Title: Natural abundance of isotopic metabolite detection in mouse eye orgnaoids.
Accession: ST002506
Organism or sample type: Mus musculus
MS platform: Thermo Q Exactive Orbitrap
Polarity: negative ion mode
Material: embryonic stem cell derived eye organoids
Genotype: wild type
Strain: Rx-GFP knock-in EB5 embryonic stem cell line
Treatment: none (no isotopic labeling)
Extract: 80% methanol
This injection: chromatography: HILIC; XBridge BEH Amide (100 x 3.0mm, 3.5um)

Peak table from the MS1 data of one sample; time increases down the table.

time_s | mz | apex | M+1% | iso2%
922 | 283.0284 | 2.4e5 | 21 | -
922 | 116.0673 | 1.3e5 | - | -
922 | 281.4800 | 5.9e4 | - | -
924 | 168.0431 | 8.0e5 | 5 | -
924 | 130.1281 | 8.3e4 | - | -
924 | 117.0685 | 6.0e4 | - | -
925 | 89.0339 | 9.3e4 | - | -
925 | 155.0655 | 6.4e4 | - | -
925 | 356.1036 | 5.3e4 | - | -
927 | 89.0158 | 1.1e5 | - | -
927 | 78.9593 | 6.4e4 | - | -
929 | 116.0629 | 1.4e5 | - | -
933 | 90.0476 | 1.6e5 | - | -
933 | 89.0147 | 1.1e5 | - | -
935 | 89.0481 | 2.8e5 | - | -
937 | 88.9368 | 1.3e5 | - | -
938 | 117.0686 | 6.7e4 | - | -
940 | 141.1932 | 9.9e4 | - | -
940 | 89.0341 | 9.4e4 | - | -
940 | 116.2033 | 6.5e4 | - | -
943 | 89.0220 | 6.1e5 | - | -
943 | 130.0822 | 1.9e5 | - | -
943 | 116.0673 | 1.3e5 | - | -
945 | 116.1047 | 7.2e4 | - | -
947 | 92.9287 | 2.4e5 | - | -
947 | 94.9257 | 1.6e5 | - | -
947 | 108.9018 | 6.9e4 | - | -
948 | 88.9359 | 1.8e5 | - | -
950 | 89.1134 | 2.9e5 | - | -
952 | 130.0821 | 1.8e5 | - | -
952 | 89.0011 | 1.1e5 | - | -
953 | 119.0349 | 5.7e5 | - | -
955 | 74.0248 | 7.7e5 | - | -
960 | 89.0350 | 1.2e5 | - | -
962 | 89.0277 | 6.5e5 | - | -
963 | 98.9677 | 5.7e4 | - | -
967 | 89.1132 | 2.8e5 | - | -
967 | 116.0378 | 7.4e4 | - | -
967 | 85.0299 | 6.9e4 | - | -
970 | 116.0629 | 1.4e5 | - | -
972 | 135.9710 | 9.1e4 | - | -
972 | 221.0527 | 8.8e4 | - | -
972 | 116.0390 | 5.9e4 | - | -
973 | 74.0248 | 7.6e5 | 4 | -
973 | 114.0588 | 7.1e4 | - | -
973 | 92.0383 | 5.9e4 | - | -
973 | 123.0483 | 5.1e4 | - | -
975 | 89.0472 | 3.5e5 | - | -
975 | 88.9359 | 2.2e5 | - | -
975 | 221.0305 | 1.3e5 | - | -
975 | 232.9244 | 7.6e4 | - | -
975 | 250.9814 | 7.0e4 | - | -
977 | 196.9942 | 3.2e5 | - | -
977 | 89.0210 | 2.4e5 | - | -
978 | 141.0114 | 1.3e5 | - | -
980 | 419.1137 | 8.7e4 | - | -
981 | 89.0438 | 2.1e5 | - | -
981 | 359.0927 | 5.5e4 | - | -
981 | 121.0326 | 5.4e4 | - | -
983 | 130.0822 | 1.9e5 | - | -
983 | 116.0673 | 1.3e5 | - | -
983 | 277.0892 | 1.1e5 | - | -
983 | 92.0320 | 7.4e4 | - | -
983 | 131.0445 | 7.2e4 | - | -
985 | 337.1105 | 3.9e5 | 12 | -
985 | 89.0477 | 2.9e5 | - | -
985 | 61.0204 | 2.7e5 | - | -
985 | 117.0684 | 5.2e4 | - | -
986 | 271.0810 | 2.6e5 | - | -
986 | 195.0862 | 1.3e5 | - | -
988 | 89.0222 | 6.0e5 | - | -
988 | 173.0960 | 3.2e5 | - | -
988 | 173.0927 | 1.2e5 | - | -
990 | 74.0248 | 7.4e5 | - | -
990 | 130.0510 | 1.7e5 | - | -
990 | 285.1178 | 9.9e4 | - | -
990 | 130.0952 | 6.5e4 | - | -
990 | 108.0570 | 5.6e4 | - | -
991 | 451.2010 | 2.0e5 | 22 | -
991 | 315.1158 | 1.8e5 | - | -
991 | 565.2927 | 9.0e4 | - | -
991 | 353.0844 | 6.6e4 | - | -
991 | 429.2065 | 5.7e4 | - | -
991 | 90.0311 | 5.5e4 | - | -
993 | 130.0914 | 2.5e5 | - | -
993 | 437.2481 | 4.9e4 | - | -
994 | 173.1121 | 4.8e5 | - | -
994 | 173.1105 | 4.4e5 | - | -
994 | 173.0426 | 1.8e5 | - | -
996 | 521.3272 | 9.5e5 | - | -
996 | 174.1018 | 7.8e5 | 7 | -
996 | 156.0777 | 7.5e5 | - | -
996 | 145.0919 | 3.2e5 | - | -
996 | 61.0204 | 3.1e5 | - | -
996 | 89.1132 | 2.6e5 | - | -
996 | 543.3092 | 2.0e5 | 20 | -
996 | 695.4437 | 1.9e5 | - | -
996 | 173.3442 | 1.8e5 | - | -
996 | 581.3498 | 1.7e5 | - | -
996 | 407.2374 | 1.6e5 | - | -
996 | 385.1721 | 1.2e5 | - | -
996 | 356.1706 | 9.4e4 | - | -
998 | 173.1671 | 1.5e5 | - | -
998 | 583.3290 | 7.1e4 | - | -
999 | 263.1356 | 1.4e5 | - | -
999 | 108.9019 | 6.4e4 | - | -
999 | 173.0791 | 5.6e4 | - | -
1001 | 74.0248 | 7.1e5 | - | -
1001 | 89.0475 | 3.2e5 | - | -
1001 | 145.2825 | 3.0e5 | - | -
1001 | 89.1134 | 2.8e5 | - | -
1001 | 173.1647 | 1.9e5 | - | -
1001 | 130.1266 | 1.2e5 | - | -
1001 | 136.0515 | 9.8e4 | - | -
1001 | 173.1166 | 9.2e4 | - | -
1001 | 116.1051 | 7.9e4 | - | -
1003 | 145.0919 | 6.6e5 | - | -
1003 | 145.0893 | 2.9e5 | - | -
1003 | 146.1038 | 2.0e5 | - | -
1003 | 383.1929 | 8.5e4 | - | -
1003 | 116.0457 | 5.9e4 | - | -
1003 | 173.0769 | 5.8e4 | - | -
1003 | 717.4251 | 5.5e4 | - | -
1004 | 116.0628 | 1.4e5 | - | -
1004 | 89.0149 | 1.0e5 | - | -
1004 | 131.0443 | 6.5e4 | - | -
1004 | 156.1029 | 5.6e4 | - | -
1004 | 240.0803 | 5.1e4 | - | -
1006 | 145.1446 | 4.2e5 | - | -
1006 | 493.3212 | 2.4e5 | 22 | -
1006 | 130.0823 | 2.2e5 | - | -
1006 | 522.3304 | 2.0e5 | - | -
1006 | 185.0905 | 1.8e5 | - | -
1006 | 89.0338 | 1.0e5 | - | -
1006 | 667.4351 | 8.4e4 | - | -
1006 | 142.0875 | 6.9e4 | - | -
1007 | 145.0500 | 4.6e5 | - | -
1007 | 173.0970 | 4.2e5 | - | -
1007 | 319.2099 | 2.9e5 | 15 | -
1007 | 287.1097 | 2.4e5 | 23 | -
1007 | 175.1082 | 2.3e5 | - | -
1007 | 145.1168 | 1.6e5 | - | -
1007 | 145.0796 | 1.4e5 | - | -
1007 | 557.3057 | 8.7e4 | - | -
1007 | 132.0794 | 7.2e4 | - | -
1007 | 283.1328 | 6.6e4 | - | -
1007 | 307.1509 | 6.3e4 | - | -
1007 | 173.1294 | 6.2e4 | - | -
1007 | 166.0626 | 5.8e4 | - | -
1007 | 147.0985 | 5.6e4 | - | -
1007 | 603.3314 | 5.0e4 | - | -
1009 | 167.0825 | 5.1e4 | - | -
1011 | 130.0510 | 1.7e5 | - | -
1011 | 145.1109 | 1.4e5 | - | -
1011 | 130.1276 | 1.1e5 | - | -
1011 | 131.0444 | 8.3e4 | - | -
1011 | 696.4460 | 7.8e4 | - | -
1011 | 172.8666 | 7.2e4 | - | -
1011 | 121.0506 | 6.4e4 | - | -
1011 | 191.0198 | 6.0e4 | - | -
1011 | 191.0559 | 5.6e4 | - | -
1011 | 132.0760 | 5.5e4 | - | -
1012 | 89.0151 | 1.4e5 | - | -
1014 | 145.2822 | 4.8e5 | - | -
1014 | 89.1133 | 4.1e5 | - | -
1014 | 73.0295 | 3.2e5 | - | -
1014 | 144.9131 | 3.1e5 | 10 | -
1014 | 131.0713 | 3.0e5 | - | -
1014 | 88.9359 | 2.7e5 | - | -
1014 | 71.0139 | 2.5e5 | - | -
1014 | 90.0476 | 1.7e5 | - | -
1014 | 99.0936 | 1.1e5 | - | -
1014 | 172.8632 | 1.0e5 | - | -
1014 | 509.2793 | 9.9e4 | - | -
1014 | 129.9303 | 7.7e4 | - | -
1016 | 313.1855 | 7.1e5 | - | -
1016 | 243.0750 | 3.3e5 | - | -
1016 | 357.1657 | 2.0e5 | - | -
1016 | 342.1959 | 1.7e5 | - | -
1016 | 173.0443 | 1.7e5 | - | -
1016 | 209.0808 | 1.4e5 | - | -
1016 | 116.0674 | 1.3e5 | - | -
1016 | 97.0779 | 1.3e5 | - | -
1016 | 136.0514 | 8.5e4 | - | -
1016 | 60.9929 | 7.9e4 | - | -
1017 | 146.0954 | 9.7e5 | - | -
1017 | 145.1440 | 5.0e5 | 10 | -
1017 | 329.1596 | 1.2e5 | - | -
1017 | 515.3039 | 1.2e5 | - | -
1017 | 537.2847 | 1.1e5 | - | -
1017 | 328.1645 | 8.6e4 | - | -
1017 | 373.1945 | 8.3e4 | - | -
1017 | 401.2007 | 7.4e4 | - | -
1017 | 234.0980 | 5.2e4 | - | -
1019 | 145.1029 | 9.3e5 | - | -
1019 | 583.3284 | 5.9e4 | - | -
1020 | 130.0822 | 2.2e5 | - | -
1020 | 291.2035 | 1.4e5 | - | -
1020 | 161.0932 | 9.6e4 | - | -
1020 | 113.0486 | 7.0e4 | - | -
1020 | 117.0686 | 6.7e4 | - | -
1020 | 137.0834 | 5.0e4 | - | -
1022 | 89.0473 | 3.9e5 | - | -
1022 | 61.0203 | 2.9e5 | - | -
1022 | 145.1075 | 2.5e5 | - | -
1022 | 241.0860 | 2.0e5 | - | -
1022 | 145.0873 | 1.4e5 | - | -
1022 | 89.0155 | 1.2e5 | - | -
1022 | 211.0780 | 4.9e4 | - | -
1024 | 89.0022 | 4.0e5 | - | -
1024 | 90.0193 | 2.8e5 | - | -
1024 | 116.0675 | 1.2e5 | - | -
1024 | 116.0382 | 7.1e4 | - | -
1025 | 423.1951 | 1.9e5 | - | -
1025 | 231.0627 | 1.7e5 | - | -
1025 | 314.1892 | 1.3e5 | - | -
1025 | 233.0599 | 7.1e4 | - | -
1025 | 205.0538 | 5.8e4 | - | -
1025 | 127.0875 | 5.0e4 | - | -
1027 | 309.1041 | 2.3e5 | - | -
1027 | 130.0507 | 1.9e5 | - | -
1027 | 395.1890 | 1.5e5 | - | -
1027 | 203.0568 | 1.3e5 | - | -
1027 | 257.1119 | 1.3e5 | - | -
1027 | 145.1147 | 1.1e5 | - | -
1027 | 96.9609 | 7.7e4 | - | -
1027 | 336.2228 | 6.2e4 | - | -
1029 | 61.0203 | 2.4e5 | - | -
1029 | 165.0669 | 6.9e4 | - | -
1029 | 129.9325 | 5.7e4 | - | -
1030 | 144.9159 | 2.1e5 | - | -
1030 | 145.0778 | 1.3e5 | - | -
1030 | 145.0731 | 6.4e4 | - | -
1030 | 145.1245 | 6.3e4 | - | -
1030 | 168.0862 | 5.6e4 | - | -
1030 | 154.9476 | 4.9e4 | - | -
1032 | 91.0316 | 4.0e5 | - | -
1032 | 146.1037 | 2.3e5 | - | -
1032 | 142.0508 | 1.2e5 | - | -
1032 | 90.0310 | 5.5e4 | - | -
1032 | 92.0586 | 5.0e4 | - | -
1033 | 74.0248 | 7.5e5 | 4 | 11
1033 | 145.0932 | 6.5e5 | - | -
1033 | 89.0017 | 3.6e5 | - | -
1033 | 130.0508 | 1.7e5 | - | -
1033 | 159.0766 | 5.6e4 | - | -
1033 | 281.2484 | 5.4e4 | - | -
1035 | 145.0926 | 9.3e5 | - | -
1035 | 147.1023 | 5.9e5 | - | -
1035 | 145.0515 | 5.4e5 | 9 | -
1035 | 89.0439 | 2.4e5 | - | -
1035 | 116.0627 | 1.4e5 | - | -
1035 | 116.0381 | 7.2e4 | - | -
1035 | 157.0805 | 7.1e4 | - | -
1035 | 191.1127 | 5.1e4 | - | -
1035 | 130.1035 | 5.0e4 | - | -
1035 | 144.7324 | 4.9e4 | - | -
1037 | 319.0635 | 2.4e5 | - | -
1037 | 145.1092 | 1.6e5 | - | -
1037 | 331.1818 | 1.0e5 | - | -
1038 | 145.1458 | 4.4e5 | - | -
1038 | 136.0516 | 1.1e5 | - | -
1038 | 89.0373 | 5.8e4 | - | -
1038 | 247.1198 | 5.1e4 | - | -
1040 | 149.0647 | 8.7e4 | - | -
1040 | 92.0585 | 5.3e4 | - | -
1042 | 88.9373 | 1.7e5 | - | -
1042 | 94.9257 | 1.1e5 | - | -
1042 | 130.2435 | 9.9e4 | - | -
1042 | 116.2032 | 8.5e4 | - | -
1042 | 439.1689 | 5.5e4 | - | -
1043 | 145.0520 | 4.1e5 | - | -
1043 | 89.0020 | 3.7e5 | - | -
1045 | 74.0248 | 7.1e5 | - | -
1045 | 89.0481 | 2.8e5 | - | -
1045 | 145.0841 | 9.5e4 | - | -
1045 | 143.0824 | 6.8e4 | - | -
1046 | 117.0192 | 2.4e5 | - | -
1046 | 116.0675 | 1.2e5 | - | -
1048 | 83.0253 | 1.6e5 | - | -
1048 | 89.0341 | 1.3e5 | - | -
1048 | 179.0937 | 5.7e4 | - | -
1050 | 130.0510 | 1.8e5 | - | -
1050 | 61.9882 | 1.4e5 | - | -
1050 | 173.0982 | 1.1e5 | - | -
1050 | 123.0483 | 7.4e4 | - | -
1051 | 130.0822 | 2.0e5 | - | -
1051 | 173.0969 | 1.5e5 | - | -
1053 | 145.0501 | 3.2e5 | - | -
1055 | 61.0203 | 2.6e5 | - | -
1055 | 116.0629 | 1.3e5 | - | -
1056 | 145.0925 | 6.0e5 | - | -
1056 | 89.0439 | 2.5e5 | - | -
1056 | 90.0476 | 1.6e5 | - | -
1061 | 89.0159 | 1.9e5 | - | -
1063 | 89.0222 | 7.5e5 | - | -
1063 | 92.9287 | 3.3e5 | - | -
1063 | 130.0825 | 2.1e5 | - | -
1063 | 94.9257 | 2.0e5 | - | -
1063 | 89.0347 | 1.3e5 | - | -
1063 | 110.8989 | 6.4e4 | - | -
1063 | 108.9019 | 6.2e4 | - | -
1063 | 146.9829 | 5.8e4 | - | -
1064 | 74.0248 | 8.0e5 | - | -
1066 | 173.1123 | 9.5e4 | - | -
1068 | 88.9372 | 1.6e5 | - | -
1071 | 130.0509 | 1.9e5 | - | -
1071 | 116.0628 | 1.4e5 | - | -
1073 | 76.0397 | 4.5e5 | - | -
1073 | 89.0023 | 4.5e5 | - | -
1074 | 145.0503 | 1.5e5 | - | -
1076 | 89.0029 | 3.9e5 | - | -
1076 | 116.0456 | 4.9e4 | - | -
1077 | 141.0112 | 6.4e4 | - | -
1077 | 129.0769 | 5.2e4 | - | -
1079 | 147.1025 | 1.3e5 | - | -
1079 | 369.1133 | 5.2e4 | - | -
1081 | 116.0629 | 1.7e5 | - | -
1081 | 89.0009 | 1.0e5 | - | -
1081 | 116.1061 | 7.3e4 | - | -
1082 | 119.0349 | 5.7e5 | - | -
1082 | 89.0338 | 1.7e5 | - | -
1084 | 130.0511 | 1.6e5 | - | -
1084 | 117.0685 | 8.3e4 | - | -
1086 | 111.0199 | 6.9e5 | 7 | -
1086 | 89.0029 | 3.6e5 | - | -
1086 | 223.0199 | 2.0e5 | - | -
1086 | 141.0226 | 7.9e4 | - | -
1086 | 198.0747 | 7.0e4 | - | -
1086 | 141.0215 | 6.6e4 | - | -
1087 | 61.0204 | 2.9e5 | - | -
1087 | 89.0438 | 2.9e5 | - | -
1087 | 130.0821 | 2.2e5 | - | -
1087 | 116.0682 | 8.5e4 | - | -
1087 | 145.0798 | 7.6e4 | - | -
1087 | 116.0392 | 5.2e4 | - | -
1089 | 116.0674 | 1.5e5 | - | -
1091 | 361.1106 | 9.2e4 | - | -
1092 | 119.0348 | 5.9e5 | - | -
1094 | 89.0471 | 4.0e5 | - | -
1094 | 92.9287 | 2.8e5 | - | -
1094 | 118.9695 | 1.7e5 | - | -
1094 | 96.9610 | 5.2e4 | - | -
1096 | 116.0768 | 1.5e5 | - | -
1096 | 116.0782 | 5.2e4 | - | -
1097 | 89.0019 | 4.0e5 | - | -
1097 | 120.0124 | 3.3e5 | 5 | -
1099 | 181.0094 | 5.8e4 | - | -
1101 | 74.0248 | 8.6e5 | - | -
1102 | 89.0146 | 1.8e5 | - | -
1102 | 180.0878 | 9.0e4 | - | -
1102 | 117.0685 | 6.9e4 | - | -
1104 | 89.0472 | 5.1e5 | 5 | -
1104 | 130.0510 | 1.6e5 | - | -
1104 | 116.1049 | 8.2e4 | - | -
1104 | 90.0310 | 6.3e4 | - | -
1105 | 130.1271 | 1.2e5 | - | -
1105 | 237.1083 | 6.0e4 | - | -
1107 | 136.0516 | 9.7e4 | - | -
1109 | 61.0188 | 9.5e5 | - | -
1109 | 88.9358 | 2.3e5 | - | -
1109 | 116.0628 | 1.5e5 | - | -
1112 | 130.0482 | 1.0e5 | - | -
1112 | 116.0390 | 7.6e4 | - | -
1112 | 114.0517 | 5.2e4 | - | -
1114 | 92.0259 | 6.2e4 | - | -
1115 | 89.0020 | 5.1e5 | - | -
1115 | 89.1135 | 3.5e5 | - | -
1115 | 89.0151 | 1.6e5 | - | -
1117 | 74.0248 | 8.6e5 | - | -
1117 | 106.0413 | 2.1e5 | - | -
1120 | 116.0673 | 1.5e5 | - | -
1120 | 191.0562 | 5.5e4 | - | -
1122 | 89.0436 | 2.7e5 | - | -
1122 | 89.0345 | 1.7e5 | - | -
1122 | 116.0629 | 1.4e5 | - | -
1122 | 82.0301 | 5.4e4 | - | -
1122 | 251.1253 | 5.0e4 | - | -
1125 | 92.9287 | 3.0e5 | - | -
1125 | 71.0139 | 2.6e5 | - | -
1125 | 94.9257 | 2.0e5 | - | -
1125 | 89.0350 | 1.8e5 | - | -
1125 | 75.0088 | 1.2e5 | - | -
1125 | 108.9018 | 1.1e5 | - | -
1125 | 146.9828 | 8.7e4 | - | -
1125 | 92.0592 | 7.4e4 | - | -
1125 | 88.9798 | 5.1e4 | - | -
1127 | 116.9724 | 4.7e5 | - | -
1127 | 89.0153 | 1.7e5 | - | -
1127 | 89.0062 | 6.2e4 | - | -
1127 | 92.0118 | 6.2e4 | - | -
1128 | 74.0248 | 7.5e5 | - | -
1128 | 89.0025 | 6.0e5 | - | -
1128 | 89.0481 | 5.0e5 | - | -
1128 | 68.0141 | 1.3e5 | - | -
1128 | 92.0111 | 6.9e4 | - | -
1128 | 82.0413 | 5.0e4 | - | -
1130 | 116.0380 | 7.8e4 | - | -
1130 | 116.0456 | 5.2e4 | - | -
1133 | 132.9463 | 1.1e5 | - | -
